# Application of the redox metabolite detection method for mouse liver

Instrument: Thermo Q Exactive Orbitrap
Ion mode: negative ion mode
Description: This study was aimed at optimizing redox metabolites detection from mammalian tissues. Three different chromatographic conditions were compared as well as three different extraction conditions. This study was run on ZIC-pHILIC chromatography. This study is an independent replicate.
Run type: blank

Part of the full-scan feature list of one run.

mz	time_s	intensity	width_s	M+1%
130.096	720	1.3e4	11	-
282.911	720	1.3e4	19	-
295.138	720	1.2e4	6	-
270.252	720	1.2e4	10	-
313.165	720	1.1e4	11	-
165.997	722	2.1e4	92	-
308.883	722	1.8e4	19	-
137.987	722	1.6e4	20	-
450.818	722	1.4e4	27	-
236.105	722	1.3e4	13	-
331.001	722	1.3e4	4	-
397.227	722	1.2e4	6	-
234.933	724	2.2e4	12	-
167.038	724	2.1e4	46	-
141.056	724	1.9e4	142	-
113.097	724	1.7e4	9	-
368.872	724	1.5e4	9	-
181.087	724	1.3e4	9	-
168.013	724	1.3e4	15	-
121.066	724	1.2e4	18	-
183.968	726	2.0e4	20	-
194.953	726	2.0e4	28	-
207.139	726	1.9e4	61	-
262.153	726	1.6e4	15	-
96.988	726	1.6e4	13	-
164.955	726	1.5e4	15	-
163.077	726	1.3e4	13	-
197.155	728	2.0e4	11	-
428.826	728	1.9e4	15	-
170.997	728	1.7e4	22	-
168.949	728	1.5e4	18	-
116.072	728	1.5e4	20	-
319.900	728	1.4e4	13	-
139.015	728	1.4e4	11	-
252.074	728	1.3e4	11	-
132.868	731	1.9e4	13	-
80.012	731	1.3e4	11	-
291.160	731	1.2e4	11	-
257.239	731	1.1e4	9	-
142.051	733	1.8e4	22	-
116.929	735	2.3e4	26	-
116.035	735	2.1e4	37	-
108.046	735	1.8e4	28	-
291.895	735	1.6e4	14	-
332.897	735	1.5e4	17	-
145.087	737	1.9e4	22	-
156.952	737	1.7e4	22	-
337.206	737	1.2e4	9	-
166.066	739	1.6e4	9	-
223.077	739	1.5e4	16	-
322.863	739	1.5e4	11	-
192.103	739	1.4e4	20	-
247.170	739	1.3e4	24	-
328.888	739	1.2e4	7	-
490.874	739	1.1e4	11	-
247.931	742	1.6e4	4	-
269.212	742	1.5e4	28	-
141.019	742	1.2e4	9	-
229.935	742	1.2e4	10	-
247.912	742	1.2e4	26	-
123.009	744	2.2e4	11	-
114.020	744	2.2e4	81	-
119.050	744	1.7e4	15	-
464.992	744	1.7e4	10	-
170.082	744	1.4e4	15	-
254.926	744	1.4e4	26	-
238.128	744	1.3e4	21	-
173.046	744	1.3e4	9	-
213.150	744	1.3e4	11	-
280.236	744	1.2e4	13	-
86.025	746	1.9e4	35	-
414.846	746	1.5e4	24	-
239.129	746	1.3e4	9	-
212.075	748	1.9e4	18	-
179.056	748	1.7e4	22	-
163.077	748	1.7e4	18	-
225.150	748	1.5e4	14	-
297.244	748	1.3e4	4	-
126.020	748	1.2e4	20	-
125.097	750	2.2e4	39	-
149.061	750	2.1e4	64	-
225.186	750	1.7e4	27	-
94.030	750	1.7e4	20	-
137.987	750	1.6e4	9	-
166.051	750	1.5e4	28	-
235.134	750	1.4e4	11	-
257.239	750	1.4e4	8	-
224.948	750	1.3e4	9	-
94.038	750	1.2e4	13	-
112.999	753	1.9e4	88	-
182.956	753	1.8e4	13	-
224.906	753	1.8e4	5	-
329.925	753	1.6e4	6	-
168.949	753	1.6e4	26	-
130.051	753	1.5e4	9	-
123.020	753	1.4e4	28	-
136.974	753	1.3e4	9	-
247.931	753	1.2e4	19	-
223.134	755	2.3e4	19	-
130.087	755	2.2e4	11	-
